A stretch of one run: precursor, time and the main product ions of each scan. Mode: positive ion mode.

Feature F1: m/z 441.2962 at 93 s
158.963(21)
173.017(11)
198.064(6)
226.951(6)
236.032(100)
237.038(7)
304.024(9)
315.154(9)
372.008(7)
441.298(88)

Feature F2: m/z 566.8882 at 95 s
104.992(4)
158.965(37)
175.035(21)
204.060(5)
205.043(5)
207.059(13)
226.952(100)
236.034(6)
249.062(5)
362.928(17)

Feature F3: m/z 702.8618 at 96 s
158.965(11)
175.034(100)
176.039(7)
205.045(9)
226.951(28)
236.031(14)
311.008(7)
336.142(7)
362.929(7)
397.083(6)

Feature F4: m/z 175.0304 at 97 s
101.001(100)
105.044(13)
105.068(23)
115.053(13)
117.067(40)
118.071(11)
128.060(13)
129.069(25)
130.064(38)
135.058(18)

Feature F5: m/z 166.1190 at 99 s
103.053(43)
105.069(65)
106.071(27)
115.054(100)
117.058(54)
117.068(51)
120.079(47)
121.089(21)
131.069(27)
132.080(41)

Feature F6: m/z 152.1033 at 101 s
95.048(8)
103.053(52)
104.055(8)
105.042(11)
105.068(100)
106.072(13)
115.053(16)
116.057(6)
117.069(36)
118.071(11)

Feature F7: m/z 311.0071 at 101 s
97.027(11)
105.068(22)
117.069(100)
118.073(10)
134.095(11)
152.106(55)
176.106(28)
194.117(36)
278.139(16)
296.150(16)

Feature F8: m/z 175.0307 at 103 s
101.002(29)
103.053(23)
105.043(7)
115.053(9)
117.068(15)
128.061(15)
129.066(8)
130.064(100)
131.065(13)
155.061(6)

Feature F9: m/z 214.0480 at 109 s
98.059(8)
101.004(10)
120.043(15)
121.051(17)
121.075(11)
122.059(11)
123.092(12)
135.092(10)
136.099(42)
151.122(100)

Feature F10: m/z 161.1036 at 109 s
115.053(41)
116.059(6)
117.057(26)
117.068(28)
127.053(7)
128.049(5)
143.072(44)
144.080(100)
145.083(12)
155.060(11)

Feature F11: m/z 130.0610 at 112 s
95.050(9)
102.044(8)
103.054(48)
104.054(7)
105.044(7)
105.068(16)
106.064(32)
115.053(54)
117.057(100)
128.064(6)

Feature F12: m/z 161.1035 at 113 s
115.053(38)
116.058(5)
117.057(23)
117.068(26)
127.053(6)
128.049(5)
143.072(39)
144.080(100)
145.083(11)
155.060(10)

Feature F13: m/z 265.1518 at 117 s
97.967(90)
98.059(40)
105.069(100)
116.069(19)
117.069(48)
130.064(62)
132.065(26)
134.095(22)
152.107(24)
163.086(32)

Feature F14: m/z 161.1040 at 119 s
115.053(38)
116.058(5)
117.057(24)
117.068(27)
127.053(6)
142.064(5)
143.072(40)
144.080(100)
145.083(11)
155.060(10)

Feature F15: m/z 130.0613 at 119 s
95.048(8)
102.045(17)
103.053(36)
105.042(20)
105.073(5)
115.051(22)
117.057(39)
127.051(8)
128.059(6)
130.065(100)

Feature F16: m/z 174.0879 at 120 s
103.054(20)
115.053(13)
117.069(18)
128.061(16)
129.069(6)
130.064(100)
131.067(11)
132.046(12)
144.080(8)
160.077(6)

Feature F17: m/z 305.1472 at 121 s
105.068(20)
109.076(10)
117.070(9)
132.062(19)
134.095(11)
134.918(11)
134.955(35)
144.080(100)
145.083(18)
212.129(10)

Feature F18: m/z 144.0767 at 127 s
103.053(7)
115.053(100)
116.058(14)
117.057(60)
117.067(42)
118.063(6)
127.053(13)
128.049(10)
142.064(14)
144.080(92)

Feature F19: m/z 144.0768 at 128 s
103.053(7)
115.053(100)
116.058(14)
117.057(60)
117.067(40)
118.062(7)
127.053(13)
128.049(11)
142.064(14)
144.080(91)

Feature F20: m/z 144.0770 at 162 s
103.053(33)
115.053(100)
116.060(15)
117.057(51)
118.064(11)
127.054(13)
128.050(13)
129.043(7)
142.064(25)
144.079(83)

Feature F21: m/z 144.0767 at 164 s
103.053(11)
115.053(100)
116.059(20)
117.056(69)
117.068(41)
118.061(5)
127.054(7)
128.048(16)
142.064(22)
144.080(94)

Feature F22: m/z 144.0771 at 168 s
103.053(10)
115.053(95)
116.059(15)
117.057(53)
118.061(7)
127.053(13)
128.049(11)
129.051(4)
142.065(17)
144.080(100)

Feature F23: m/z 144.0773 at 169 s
102.045(5)
103.053(11)
115.053(100)
116.059(12)
117.057(82)
127.053(12)
129.054(5)
142.065(17)
144.080(99)

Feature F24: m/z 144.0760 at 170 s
103.053(16)
115.054(100)
116.059(18)
117.056(57)
117.068(31)
118.064(6)
127.053(8)
128.048(12)
142.066(14)
144.080(83)

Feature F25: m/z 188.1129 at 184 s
115.053(15)
117.069(18)
143.072(24)
144.080(100)
145.083(10)
155.060(7)

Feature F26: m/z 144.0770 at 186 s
103.053(10)
115.053(100)
116.059(16)
117.057(59)
118.064(7)
127.054(8)
128.049(11)
142.063(8)
144.080(60)

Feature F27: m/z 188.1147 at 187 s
115.053(16)
117.069(18)
143.072(23)
144.080(100)
145.083(11)
155.060(6)

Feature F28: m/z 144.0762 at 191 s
103.052(10)
115.053(100)
116.059(23)
117.057(66)
117.067(42)
118.062(10)
127.054(17)
128.048(13)
142.065(17)
144.080(98)

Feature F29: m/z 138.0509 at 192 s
95.046(9)
95.056(7)
96.052(8)
100.076(6)
115.052(21)
116.060(7)
117.058(18)
119.022(9)
120.044(100)
121.048(15)

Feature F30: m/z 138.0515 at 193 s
95.048(12)
97.032(5)
100.933(4)
113.058(6)
115.054(12)
117.056(14)
118.939(5)
120.044(100)
121.047(21)

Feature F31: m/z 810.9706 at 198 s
138.055(29)
168.066(19)
170.081(40)
188.092(100)
189.095(10)
204.087(17)
218.066(12)
405.150(12)
421.146(21)
608.230(32)

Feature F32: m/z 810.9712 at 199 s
138.054(23)
168.066(16)
170.081(38)
188.092(100)
204.087(12)
218.066(14)
405.150(10)
421.145(19)
608.229(36)
609.233(10)

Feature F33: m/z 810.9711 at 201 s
138.054(25)
168.066(17)
170.081(40)
188.092(100)
189.095(10)
204.086(13)
218.066(14)
405.151(10)
421.145(18)
608.229(40)

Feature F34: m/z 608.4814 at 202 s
126.054(16)
138.054(60)
168.066(30)
170.081(55)
188.092(100)
204.087(11)
218.066(19)
405.149(13)
421.144(18)
608.482(13)

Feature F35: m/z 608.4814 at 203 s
128.070(20)
138.054(49)
168.066(25)
170.082(49)
188.092(100)
188.117(12)
204.086(13)
218.067(19)
421.146(15)
608.482(15)

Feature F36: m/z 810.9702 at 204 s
138.054(25)
168.065(17)
170.081(40)
188.092(100)
189.096(10)
204.086(12)
218.066(14)
405.151(12)
421.145(19)
608.230(34)

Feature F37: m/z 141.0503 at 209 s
103.053(8)
105.043(5)
115.053(100)
116.059(19)
117.057(62)
120.043(52)
121.047(5)
127.053(18)
128.049(14)
129.056(5)

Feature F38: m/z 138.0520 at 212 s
95.048(14)
103.055(6)
110.058(5)
113.063(6)
114.048(6)
115.052(20)
117.055(13)
117.076(9)
120.043(100)
121.048(22)

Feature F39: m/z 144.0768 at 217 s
103.053(10)
115.053(100)
116.058(14)
117.056(60)
117.068(37)
118.062(8)
127.054(10)
128.049(10)
142.065(24)
144.079(85)

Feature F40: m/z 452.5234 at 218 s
132.065(11)
152.106(10)
187.108(46)
188.118(14)
257.149(14)
326.084(16)
327.069(14)
446.847(9)
449.200(11)
452.524(100)

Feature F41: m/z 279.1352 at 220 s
98.059(36)
105.069(27)
117.069(93)
128.070(17)
192.093(14)
202.123(100)
203.126(17)
220.088(17)
262.144(94)
263.147(15)

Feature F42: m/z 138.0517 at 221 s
96.068(8)
100.016(22)
100.936(5)
105.033(10)
111.055(12)
114.971(6)
120.044(100)
121.047(10)
125.014(8)
130.062(6)

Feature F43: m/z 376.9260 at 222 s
95.084(1)
109.100(1)
129.101(6)
233.157(2)
257.157(2)
335.248(2)
370.924(4)
371.254(6)
371.920(1)
376.927(100)

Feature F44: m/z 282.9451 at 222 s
117.069(12)
129.102(16)
202.123(16)
220.088(13)
233.158(6)
262.144(100)
263.147(21)
278.691(11)
278.941(7)
282.947(36)

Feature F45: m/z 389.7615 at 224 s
102.054(46)
158.082(100)
160.097(56)
169.133(61)
197.128(41)
244.165(61)
333.221(92)
333.723(46)
388.188(50)
389.762(56)

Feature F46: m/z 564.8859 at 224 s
128.069(8)
170.083(20)
188.091(18)
215.102(21)
216.106(7)
300.108(6)
376.926(6)
377.260(10)
532.882(6)
564.886(100)

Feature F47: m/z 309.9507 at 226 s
104.052(67)
117.069(36)
128.070(45)
129.102(34)
133.031(67)
150.057(100)
169.134(47)
204.102(30)
231.066(44)
263.052(51)

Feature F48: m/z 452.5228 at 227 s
129.101(4)
187.108(39)
229.120(4)
327.068(6)
390.824(5)
422.841(5)
437.189(5)
437.524(4)
446.849(5)
452.524(100)

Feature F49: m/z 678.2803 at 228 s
187.108(50)
188.111(9)
229.120(4)
302.135(4)
564.226(8)
564.725(5)
585.230(16)
585.735(5)
586.229(6)
678.281(100)

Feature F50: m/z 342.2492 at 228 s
128.106(14)
129.101(21)
133.085(11)
136.076(11)
174.113(10)
322.138(19)
327.201(11)
336.247(36)
339.167(17)
342.251(100)

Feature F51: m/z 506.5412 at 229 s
155.117(98)
170.081(28)
174.113(26)
187.108(38)
188.091(36)
452.524(100)
452.858(43)
453.191(30)
500.539(57)
500.873(50)

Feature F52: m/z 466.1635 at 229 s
110.058(7)
128.070(28)
144.079(8)
146.081(8)
170.081(34)
188.091(12)
233.074(8)
279.080(100)
280.082(20)
466.165(16)

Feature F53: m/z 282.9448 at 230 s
98.059(22)
117.069(100)
126.054(17)
128.070(24)
191.086(35)
192.093(44)
202.122(99)
220.089(40)
262.144(79)
263.145(20)

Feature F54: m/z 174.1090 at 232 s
101.002(19)
115.052(16)
117.068(30)
128.060(26)
128.106(100)
129.044(16)
132.102(53)
144.080(67)
157.047(17)
171.092(15)

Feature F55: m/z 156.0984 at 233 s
95.048(13)
100.943(13)
103.053(100)
105.034(18)
106.992(15)
107.050(14)
117.057(12)
127.052(14)
128.062(15)
131.051(22)

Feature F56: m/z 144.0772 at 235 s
103.053(18)
104.049(5)
115.054(100)
116.060(16)
117.056(55)
127.052(8)
128.048(19)
129.055(7)
142.064(19)
144.080(88)

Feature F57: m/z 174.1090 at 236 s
101.002(18)
115.053(24)
117.067(19)
128.048(11)
128.062(14)
128.107(60)
130.064(16)
132.101(100)
144.082(15)
154.063(12)

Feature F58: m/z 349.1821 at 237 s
128.070(5)
128.106(100)
129.110(9)
132.101(38)
133.105(4)
156.102(10)
174.112(18)

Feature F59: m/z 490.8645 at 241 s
129.101(29)
144.080(100)
170.082(38)
187.108(28)
216.124(19)
230.139(60)
232.110(61)
263.138(48)
406.232(22)
454.254(25)

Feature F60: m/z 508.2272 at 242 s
128.070(33)
132.065(56)
144.080(48)
146.081(12)
162.092(100)
170.081(58)
188.092(48)
232.107(18)
274.155(47)
349.176(50)

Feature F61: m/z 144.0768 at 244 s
103.053(22)
115.053(100)
116.058(22)
117.056(70)
117.069(55)
127.054(16)
128.050(15)
129.045(14)
142.065(15)
144.080(76)

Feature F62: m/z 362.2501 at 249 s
129.102(12)
244.165(6)
335.249(5)
340.247(7)
346.250(4)
350.908(4)
356.249(28)
356.914(7)
360.268(5)
362.251(100)

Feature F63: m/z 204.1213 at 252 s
97.990(27)
105.068(100)
106.072(22)
115.053(48)
117.057(27)
119.034(25)
128.061(21)
134.096(70)
136.061(84)
160.075(26)

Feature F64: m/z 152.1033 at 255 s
95.047(21)
99.054(10)
103.053(100)
104.056(18)
105.044(18)
105.069(49)
115.053(25)
117.069(60)
120.079(7)
135.029(9)

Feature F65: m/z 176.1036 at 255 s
115.053(62)
116.057(9)
117.069(100)
118.071(11)
120.068(8)
121.075(7)
122.082(4)
134.095(13)
135.092(7)
136.101(5)

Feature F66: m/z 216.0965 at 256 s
104.050(20)
110.070(30)
117.068(33)
130.064(19)
133.050(52)
143.072(20)
144.081(100)
150.076(78)
167.059(19)
191.084(23)

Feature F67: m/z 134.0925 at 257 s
103.052(10)
104.052(10)
105.070(5)
107.047(5)
115.053(100)
117.068(31)
118.064(6)
119.073(5)
120.044(10)
131.067(9)

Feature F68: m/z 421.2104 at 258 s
101.070(14)
104.052(15)
132.064(7)
157.097(94)
158.099(11)
189.124(18)
203.121(15)
205.100(100)
206.103(7)
233.095(63)

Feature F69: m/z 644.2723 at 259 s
112.049(51)
150.058(63)
170.080(65)
191.104(98)
213.122(70)
372.199(53)
376.187(100)
377.188(89)
403.161(67)
460.199(53)

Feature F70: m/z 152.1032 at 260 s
96.050(8)
103.052(100)
104.056(14)
105.043(13)
105.069(37)
108.066(14)
111.052(8)
115.054(20)
117.069(27)
134.094(12)

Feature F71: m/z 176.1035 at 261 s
103.052(37)
115.053(91)
116.057(11)
117.068(100)
118.064(19)
128.063(11)
130.065(72)
133.076(15)
134.095(10)
144.080(13)

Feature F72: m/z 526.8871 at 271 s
128.071(3)
129.101(9)
170.080(6)
188.092(6)
399.297(4)
409.291(3)
517.881(3)
518.379(3)
523.262(3)
526.887(100)

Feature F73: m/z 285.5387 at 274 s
104.051(17)
117.069(16)
120.080(100)
121.084(11)
144.080(10)
152.106(21)
162.091(60)
166.086(91)
190.086(11)
208.098(43)

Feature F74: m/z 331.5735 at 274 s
120.080(65)
128.107(71)
132.065(94)
137.023(100)
243.022(82)
245.149(58)
292.117(73)
317.112(70)
329.155(73)
329.202(54)

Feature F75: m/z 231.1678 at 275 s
97.074(52)
101.041(37)
115.054(50)
116.057(32)
130.065(100)
142.063(38)
143.072(39)
144.081(77)
155.059(40)
170.060(85)

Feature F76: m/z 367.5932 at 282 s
117.069(19)
129.102(57)
131.084(24)
279.865(10)
285.875(17)
335.249(16)
355.916(26)
356.249(17)
361.924(100)
362.258(39)

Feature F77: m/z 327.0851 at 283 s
110.059(28)
117.069(30)
120.079(23)
132.065(24)
144.011(52)
144.080(42)
150.040(100)
156.065(28)
172.006(33)
215.103(70)

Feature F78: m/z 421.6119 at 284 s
146.063(34)
263.142(34)
305.153(100)
321.129(34)
392.273(23)
402.277(62)
402.944(22)
403.935(30)
408.280(26)
409.291(31)

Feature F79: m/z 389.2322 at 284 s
117.068(14)
128.108(24)
129.102(100)
130.105(18)
132.065(24)
136.974(54)
144.081(22)
149.023(11)
195.149(12)
254.198(31)

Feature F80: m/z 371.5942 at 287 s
95.084(31)
129.101(99)
285.874(22)
335.248(24)
349.924(55)
355.929(64)
356.262(32)
359.917(19)
365.925(100)
366.259(31)

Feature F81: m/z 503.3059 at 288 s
128.070(27)
129.101(28)
133.085(100)
158.117(23)
170.081(26)
177.112(26)
188.091(15)
258.135(11)
386.269(8)
396.273(14)

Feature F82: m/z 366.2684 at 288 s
95.085(16)
129.101(62)
132.063(16)
144.080(75)
229.155(15)
358.935(13)
360.265(34)
362.216(22)
362.261(17)
366.269(100)

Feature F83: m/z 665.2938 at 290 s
539.896(100)
540.397(58)
540.899(21)
541.397(6)

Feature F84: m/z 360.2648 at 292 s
95.084(3)
109.100(3)
129.101(10)
279.865(2)
285.874(3)
335.248(3)
348.922(2)
354.263(17)
354.929(5)
360.266(100)

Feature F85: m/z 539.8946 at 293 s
129.101(4)
360.267(1)
399.296(3)
399.796(1)
427.807(2)
428.308(1)
530.892(2)
531.386(3)
531.887(1)
539.896(100)

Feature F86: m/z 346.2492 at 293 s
109.101(10)
128.069(9)
128.106(8)
129.102(49)
155.070(26)
335.250(17)
340.247(30)
340.923(26)
341.258(10)
346.251(100)

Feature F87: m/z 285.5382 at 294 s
104.051(65)
114.053(26)
117.069(21)
129.102(22)
134.094(18)
144.080(19)
152.106(100)
182.119(20)
221.091(26)
283.147(22)

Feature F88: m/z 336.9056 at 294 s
128.106(73)
129.102(79)
132.065(44)
136.075(33)
156.102(33)
165.056(40)
182.081(78)
187.108(100)
235.108(41)
336.908(92)

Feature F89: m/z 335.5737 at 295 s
128.107(59)
129.101(60)
132.064(35)
143.117(34)
151.085(40)
156.101(35)
182.081(77)
187.107(100)
235.107(33)
268.167(30)

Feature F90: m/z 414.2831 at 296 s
129.101(6)
350.263(5)
354.263(8)
356.266(39)
356.935(9)
360.267(100)
360.935(17)
361.269(4)
396.273(5)

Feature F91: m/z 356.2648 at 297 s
95.084(4)
109.100(4)
129.102(17)
279.864(7)
285.874(7)
335.248(8)
350.263(28)
350.930(8)
354.263(22)
356.266(100)

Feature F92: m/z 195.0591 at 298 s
100.074(22)
106.997(100)
107.049(14)
117.069(19)
118.032(30)
124.110(12)
130.065(12)
154.066(29)
155.059(19)
172.075(16)

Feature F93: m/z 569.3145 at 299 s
129.102(4)
147.058(5)
283.139(8)
284.124(5)
295.126(13)
425.190(3)
539.899(4)
551.320(7)
566.290(3)
569.315(100)

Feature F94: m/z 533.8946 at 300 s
129.101(23)
132.065(48)
197.126(23)
360.266(80)
480.314(25)
502.258(42)
530.224(29)
530.337(100)
531.335(26)
533.894(98)

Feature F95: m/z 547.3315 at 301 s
112.049(47)
120.080(52)
128.070(64)
129.101(73)
132.065(85)
133.086(100)
136.075(45)
155.082(52)
170.081(51)
177.112(53)

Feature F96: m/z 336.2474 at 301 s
128.107(24)
129.102(90)
151.086(37)
161.044(23)
164.108(45)
181.097(20)
189.040(100)
211.107(21)
235.108(43)
272.113(47)

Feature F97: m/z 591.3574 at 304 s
129.101(54)
131.069(9)
133.085(100)
134.089(5)
136.075(23)
177.112(34)
221.139(6)
247.144(23)
345.144(7)
410.207(6)

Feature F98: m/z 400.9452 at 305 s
129.101(22)
132.065(12)
354.934(16)
355.267(11)
360.939(100)
361.273(71)
366.942(20)
367.274(10)
394.943(17)
400.947(85)

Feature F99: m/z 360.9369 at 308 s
97.100(2)
129.102(12)
279.865(3)
285.875(4)
335.248(4)
349.259(6)
354.935(31)
355.268(22)
355.935(2)
360.938(100)

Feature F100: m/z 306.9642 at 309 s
128.106(35)
129.102(100)
150.058(31)
285.955(16)
290.709(18)
293.708(21)
297.961(46)
298.211(33)
302.714(20)
306.966(25)

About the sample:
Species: Photorhabdus or Xenorhabdus
Instrument: impact
Preparation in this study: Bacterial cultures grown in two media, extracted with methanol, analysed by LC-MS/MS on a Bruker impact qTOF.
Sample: material: bacterial culture extract; extract: methanol; method: Bruker impact qTOF LC-MS/MS
Title: PhotoXeno Thai screen
Repository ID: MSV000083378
